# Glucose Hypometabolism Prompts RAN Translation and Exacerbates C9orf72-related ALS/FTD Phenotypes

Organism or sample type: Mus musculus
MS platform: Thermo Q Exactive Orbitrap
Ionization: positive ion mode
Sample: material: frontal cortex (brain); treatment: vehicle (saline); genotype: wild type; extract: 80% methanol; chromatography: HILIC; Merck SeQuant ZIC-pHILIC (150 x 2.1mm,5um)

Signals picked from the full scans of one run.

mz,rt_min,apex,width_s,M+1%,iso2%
290.079,10.96,4.6e5,15,10,-
239.138,10.96,8.3e4,10,-,-
234.061,10.96,6.1e4,12,-,-
302.133,10.96,2.7e4,8,-,-
84.044,10.98,2.2e5,10,-,-
291.064,10.98,2.1e5,13,-,-
366.143,10.98,1.4e5,10,-,-
222.054,10.98,1.3e5,18,-,-
962.232,10.98,7.7e4,7,-,-
174.127,10.98,7.4e4,7,-,-
421.148,10.98,6.9e4,7,-,-
798.235,10.98,6.9e4,8,-,-
117.065,10.98,6.3e4,8,-,-
228.195,10.98,6.3e4,6,-,-
412.111,10.98,5.9e4,8,-,-
116.016,10.98,5.4e4,8,-,-
158.117,10.98,5.3e4,10,-,-
165.113,10.98,5.0e4,11,-,-
304.174,10.98,3.5e4,8,-,-
164.143,10.98,3.1e4,10,-,-
151.086,10.98,3.1e4,7,-,-
77.021,10.99,2.8e5,14,-,-
270.099,10.99,7.6e4,7,-,-
77.272,10.99,2.9e4,7,-,-
162.021,11.01,2.8e5,13,-,-
245.058,11.01,1.8e5,13,-,-
142.031,11.01,1.1e5,11,-,-
389.343,11.01,9.7e4,17,-,-
386.066,11.01,9.1e4,10,-,-
922.253,11.01,8.5e4,10,-,-
150.112,11.01,7.9e4,11,-,-
536.163,11.01,6.5e4,18,-,-
126.102,11.01,6.5e4,12,-,-
162.112,11.01,6.2e4,11,-,-
132.065,11.01,5.7e4,12,-,-
490.223,11.01,5.4e4,8,-,-
139.086,11.01,5.1e4,12,-,-
268.102,11.03,1.9e5,19,-,-
335.062,11.03,1.2e5,12,-,-
405.196,11.03,8.0e4,10,-,-
